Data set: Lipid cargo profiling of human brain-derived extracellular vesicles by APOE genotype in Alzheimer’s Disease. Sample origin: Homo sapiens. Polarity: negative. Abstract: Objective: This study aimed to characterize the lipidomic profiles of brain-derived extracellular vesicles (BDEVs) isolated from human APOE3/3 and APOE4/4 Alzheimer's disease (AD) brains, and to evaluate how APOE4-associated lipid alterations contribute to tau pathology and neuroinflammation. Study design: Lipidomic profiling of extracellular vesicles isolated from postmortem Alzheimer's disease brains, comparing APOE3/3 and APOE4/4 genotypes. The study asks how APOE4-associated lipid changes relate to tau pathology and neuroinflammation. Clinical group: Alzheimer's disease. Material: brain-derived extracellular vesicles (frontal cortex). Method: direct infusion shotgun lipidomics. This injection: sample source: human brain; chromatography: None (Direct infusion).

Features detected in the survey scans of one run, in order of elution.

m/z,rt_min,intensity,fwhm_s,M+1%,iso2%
744.484,2.77,5.8e4,6,-,-
899.513,2.77,5.7e4,6,-,-
584.301,2.77,5.4e4,6,-,-
724.530,2.77,4.5e4,4,-,-
870.554,2.78,6.8e4,7,-,-
562.316,2.78,6.8e4,14,-,-
758.491,2.78,5.8e4,3,-,-
740.539,2.79,7.2e4,8,-,-
630.552,2.79,7.2e4,4,-,-
984.828,2.79,5.8e4,5,-,-
754.518,2.79,5.2e4,7,-,-
709.945,2.79,5.1e4,3,-,-
855.506,2.79,4.7e4,6,-,-
919.840,2.79,4.4e4,5,-,-
648.353,2.79,4.4e4,5,-,-
562.589,2.79,4.4e4,6,-,-
726.948,2.80,6.3e4,8,-,-
661.548,2.80,5.6e4,11,-,-
900.528,2.83,8.3e4,2,-,-
769.520,2.83,5.5e4,5,-,-
595.388,2.83,4.8e4,3,-,-
853.510,2.84,6.9e4,5,-,-
822.635,2.84,5.7e4,4,-,-
728.514,2.86,5.7e4,6,-,-
915.590,2.86,4.7e4,4,-,-
800.502,2.87,8.0e4,9,-,-
752.552,2.87,6.3e4,4,-,-
894.626,2.87,6.1e4,4,-,-
775.937,2.90,6.8e4,10,-,-
550.962,2.90,6.5e4,4,-,-
709.945,2.90,6.5e4,3,-,-
886.943,2.90,6.2e4,4,-,-
624.353,2.90,5.7e4,5,-,-
554.956,2.90,8.2e4,12,-,-
845.538,2.90,6.9e4,7,-,-
803.544,2.90,6.9e4,3,-,-
686.605,2.90,6.7e4,13,-,-
710.974,2.90,6.4e4,10,-,-
872.676,2.90,6.3e4,7,-,-
594.342,2.90,5.7e4,9,-,-
889.577,2.90,5.6e4,11,-,-
863.640,2.90,5.4e4,6,-,-
725.940,2.91,7.9e4,15,-,-
831.538,2.91,7.7e4,10,-,-
654.364,2.91,7.4e4,11,-,-
780.591,2.92,7.6e4,9,-,-
902.605,2.92,6.6e4,7,-,-
776.524,2.92,6.6e4,16,-,-
758.491,2.92,6.3e4,8,-,-
919.840,2.92,6.3e4,5,-,-
632.548,2.92,6.1e4,3,-,-
695.415,2.92,6.0e4,5,-,-
675.942,2.93,8.2e4,7,-,-
744.484,2.93,7.0e4,5,-,-
880.536,2.93,6.3e4,4,-,-
607.363,2.94,6.7e4,10,-,-
860.542,2.95,7.5e4,10,-,-
752.013,2.95,7.1e4,3,-,-
700.486,2.95,6.9e4,6,-,-
651.389,2.95,6.6e4,4,-,-
950.533,2.96,8.3e4,6,-,-
700.502,2.96,8.2e4,4,-,-
729.565,2.96,8.0e4,8,-,-
796.601,2.96,7.8e4,5,-,-
934.666,2.96,7.2e4,14,-,-
580.363,2.96,6.6e4,16,-,-
781.538,2.97,7.6e4,6,-,-
859.664,2.97,6.2e4,4,-,-
565.440,2.98,8.1e4,11,-,-
845.537,2.98,8.0e4,8,-,-
854.503,2.98,7.1e4,4,-,-
728.513,2.98,6.9e4,5,-,-
776.438,2.98,6.7e4,5,-,-
872.676,3.00,6.7e4,17,-,-
655.564,3.01,7.0e4,7,-,-
803.544,3.01,6.7e4,9,-,-
863.640,3.01,6.6e4,4,-,-
782.496,3.01,6.2e4,4,-,-
819.553,3.02,5.5e4,4,-,-
724.530,3.03,7.8e4,10,-,-
902.606,3.03,6.9e4,5,-,-
984.828,3.03,6.3e4,7,-,-
776.944,3.04,7.2e4,5,-,-
799.534,3.04,6.2e4,7,-,-
660.555,3.05,8.2e4,15,-,-
897.571,3.05,7.7e4,3,-,-
841.504,3.05,7.6e4,63,-,-
870.516,3.05,7.6e4,12,-,-
563.336,3.05,7.3e4,9,-,-
654.364,3.05,7.2e4,16,-,-
726.948,3.05,6.9e4,14,-,-
651.389,3.05,6.9e4,3,-,-
825.934,3.05,6.7e4,6,-,-
699.982,3.05,6.6e4,4,113,-
919.840,3.05,5.8e4,4,-,-
886.943,3.06,8.0e4,7,-,-
973.786,3.06,7.7e4,14,-,-
986.938,3.06,7.2e4,16,-,-
678.363,3.06,7.0e4,3,-,-
660.956,3.06,6.2e4,7,-,-
